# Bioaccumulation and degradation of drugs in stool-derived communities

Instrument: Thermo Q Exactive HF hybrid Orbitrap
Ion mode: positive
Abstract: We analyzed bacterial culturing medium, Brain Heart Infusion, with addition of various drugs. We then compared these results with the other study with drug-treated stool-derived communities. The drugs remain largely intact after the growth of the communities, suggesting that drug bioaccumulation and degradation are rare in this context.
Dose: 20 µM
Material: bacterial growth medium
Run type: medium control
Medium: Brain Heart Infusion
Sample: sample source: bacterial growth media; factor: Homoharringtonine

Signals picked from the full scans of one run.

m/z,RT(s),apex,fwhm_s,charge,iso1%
398.0643,62,1.4e6,4,-,-
547.3222,62,1.3e6,12,-,-
259.1076,62,1.2e6,8,-,-
265.1910,62,1.0e6,5,-,-
157.0971,62,9.7e5,6,-,-
386.0640,62,8.2e5,4,-,-
257.0066,62,5.9e5,4,-,-
144.1383,62,4.2e5,11,-,-
452.1229,62,4.2e5,3,-,-
60.8073,62,4.0e6,12,-,-
356.2179,62,3.0e6,8,-,-
213.9796,62,2.8e6,5,-,-
60.8083,62,2.0e6,12,-,-
146.1175,62,1.9e6,6,-,-
357.0379,62,1.8e6,4,1,17
154.9902,62,1.6e6,7,-,-
144.0655,62,6.8e5,8,-,-
547.0390,62,4.2e5,13,-,-
273.0168,62,4.2e5,8,-,-
250.9670,62,3.5e5,7,-,-
86.0968,63,4.5e6,7,-,-
129.1023,63,2.0e6,5,-,-
546.5020,63,1.3e6,6,1,32
60.9187,63,6.3e5,4,-,-
205.0972,63,5.1e5,4,-,-
309.1440,63,3.6e5,3,-,-
255.0062,63,4.2e6,6,1,9
136.5684,63,3.9e6,12,-,-
136.8159,63,1.7e6,12,-,-
352.1842,63,1.4e6,10,-,-
136.8192,63,1.2e6,12,-,-
546.0257,63,9.9e5,6,3,69
231.9903,63,7.7e5,5,-,-
291.9935,63,7.2e5,4,-,-
473.2599,63,5.8e5,7,-,-
434.2451,63,5.7e5,11,-,-
291.1339,63,5.4e5,3,-,-
369.1649,63,4.2e5,6,-,-
368.1585,63,4.1e5,10,-,-
142.0863,63,3.9e5,4,-,-
245.1495,64,2.0e6,12,1,15
257.1495,64,1.8e6,13,-,-
449.2368,64,1.6e6,9,1,24
184.0967,64,1.3e6,4,-,-
231.1338,64,1.2e6,10,-,-
236.1007,64,8.1e5,7,-,-
103.1313,64,7.7e5,26,-,-
378.2008,64,6.5e5,8,-,-
243.1128,64,4.9e5,6,-,-
230.1368,64,4.7e5,8,-,-
296.1592,64,4.3e5,8,-,-
312.1915,64,4.1e5,12,-,-
217.1336,64,3.8e5,12,-,-
390.2021,64,3.4e5,8,-,-
195.1572,64,3.4e5,16,-,-
149.0710,64,3.3e5,6,-,-
197.0922,64,3.3e6,8,1,12
277.1183,64,1.6e6,5,1,20
289.1757,64,7.8e5,8,-,-
188.0917,64,7.6e5,3,-,-
174.0760,64,6.9e5,5,-,-
274.1760,64,6.7e5,10,-,-
228.1233,64,6.3e5,14,-,-
283.1288,64,5.8e5,6,-,-
197.0379,64,5.5e5,7,-,-
465.1067,64,4.7e5,2,-,-
374.2282,64,4.3e5,15,-,-
299.1602,64,3.9e5,9,-,-
277.0853,64,3.8e5,6,-,-
139.0502,64,1.4e6,4,-,-
455.1222,64,5.6e5,6,-,-
331.2058,65,2.3e6,9,1,14
440.2138,65,1.0e6,4,-,-
345.1654,65,8.4e5,8,-,-
522.1649,65,4.6e5,2,-,-
215.1390,65,4.6e6,8,1,12
186.1236,65,2.1e6,6,-,-
507.1169,65,1.5e6,3,-,-
229.0640,65,8.8e5,6,-,-
217.1182,65,6.8e5,9,-,-
268.0727,65,6.4e5,5,-,-
228.0866,65,5.5e5,6,-,-
281.0221,65,3.7e5,4,-,-
453.1981,66,3.3e6,3,1,22
322.0483,66,2.9e6,5,1,15
363.0750,66,8.6e5,3,-,-
232.0827,66,7.0e5,9,-,-
158.1288,66,6.5e5,6,-,-
222.0793,66,5.8e5,7,-,-
472.1862,66,4.5e5,5,-,-
198.0759,66,4.2e5,7,-,-
199.1270,66,3.9e5,5,-,-
487.1865,66,3.5e5,3,-,-
367.1477,66,3.3e5,4,-,-
163.1229,66,2.7e6,9,1,15
249.0845,66,1.2e6,4,-,-
460.1800,66,7.5e5,5,-,-
212.1280,66,7.0e5,6,-,-
105.0661,66,6.0e5,6,-,-
299.1754,66,3.6e5,5,-,-
196.0968,66,3.4e5,7,-,-
269.0928,66,3.3e5,6,-,-
229.1332,66,2.8e6,15,-,-
84.0448,66,6.2e5,10,-,-
356.0359,66,5.4e5,5,-,-
240.1342,66,5.0e5,10,-,-
327.1550,66,3.6e5,18,-,-
365.0757,66,3.4e5,4,-,-
438.1981,67,3.5e6,4,1,18
198.1237,67,3.2e6,6,-,-
261.0903,67,2.9e6,5,1,15
492.1171,67,1.0e6,5,1,22
248.1132,67,6.4e5,11,-,-
541.1052,67,5.7e5,3,-,-
190.0974,67,4.6e5,10,-,-
648.3275,67,4.0e5,10,-,-
72.0449,67,3.6e5,7,-,-
243.1487,67,9.3e5,4,-,-
185.0709,67,3.8e5,7,-,-
574.2892,67,3.5e5,6,-,-
234.0848,68,3.7e6,6,1,12
526.1044,68,9.1e5,4,-,-
184.1158,68,4.1e5,14,-,-
279.0830,68,3.9e5,10,-,-
324.0642,68,9.2e5,5,-,-
546.5144,68,8.1e5,9,-,-
196.1526,68,6.1e5,11,-,-
198.0873,68,5.7e5,7,-,-
136.0427,68,4.5e5,6,-,-
509.1327,68,4.5e5,4,-,-
494.1342,68,5.7e5,5,-,-
264.0744,68,3.8e5,6,-,-
289.1546,68,3.7e5,16,-,-
365.0906,68,3.4e5,9,-,-
248.1006,69,1.8e6,8,-,-
152.0706,69,1.2e6,8,-,-
176.0917,69,1.0e6,5,-,-
181.0794,69,7.9e5,7,-,-
158.0812,69,3.0e6,5,-,-
153.0658,69,1.8e6,5,-,-
138.0914,69,1.4e6,11,-,-
253.1181,69,1.1e6,11,-,-
193.0584,69,9.3e5,4,-,-
185.1114,69,7.9e5,8,-,-
213.1001,69,6.1e5,7,-,-
547.3368,69,5.3e5,2,-,-
445.1810,69,4.0e5,3,-,-
171.0764,70,4.1e6,5,1,8
546.0362,70,1.1e6,5,-,-
546.2058,70,1.1e6,13,-,-
128.1071,70,8.5e5,12,-,-
129.0659,70,7.8e5,7,-,-
116.1071,70,7.4e5,6,-,-
355.1860,70,3.4e5,15,-,-
140.0706,70,1.4e6,4,-,-
547.3123,70,1.3e6,3,-,-
307.0487,70,7.5e5,6,-,-
423.1981,70,6.5e5,6,-,-
487.2294,70,5.0e5,7,-,-
404.1540,70,4.3e5,4,-,-
216.1214,70,3.8e5,6,-,-
315.1700,70,3.6e5,5,-,-
243.0798,70,3.6e5,11,-,-
546.2302,70,2.5e6,5,-,-
312.0275,70,7.9e5,7,-,-
790.3570,70,5.4e5,4,-,-
227.0849,70,4.0e5,10,-,-
384.0488,70,3.5e5,7,-,-
182.1540,70,3.4e5,12,-,-
477.1182,71,7.1e5,4,-,-
213.0870,71,6.8e5,5,-,-
549.8665,71,5.9e5,4,-,-
542.7082,71,5.9e5,5,-,-
577.1246,71,3.3e5,4,-,-
100.0396,71,1.1e6,7,-,-
546.4924,71,8.2e5,7,-,-
215.1177,72,2.1e6,7,-,-
283.0513,72,8.8e5,7,-,-
251.1755,72,7.0e5,10,-,-
267.0773,72,2.9e6,9,1,12
290.1532,72,2.3e6,7,1,17
150.1107,72,8.8e5,7,-,-
303.1483,72,4.9e5,5,-,-
61.2732,72,4.8e5,9,-,-
281.1860,72,4.4e5,9,-,-
260.1056,73,1.7e6,9,1,12
177.1386,73,7.0e5,9,-,-
61.2742,73,3.5e5,9,-,-
138.1045,73,3.4e5,6,-,-
247.1110,73,2.3e6,11,-,-
156.1131,73,1.1e6,7,-,-
139.1230,73,9.9e5,7,-,-
250.1163,73,9.2e5,8,-,-
150.0584,73,4.6e5,13,-,-
111.0919,73,4.2e6,7,-,-
214.1338,73,7.7e5,9,-,-
258.1336,73,6.8e5,16,-,-
278.1863,73,5.7e5,6,-,-
95.0607,73,3.4e5,12,-,-
233.1130,74,8.3e5,16,-,-
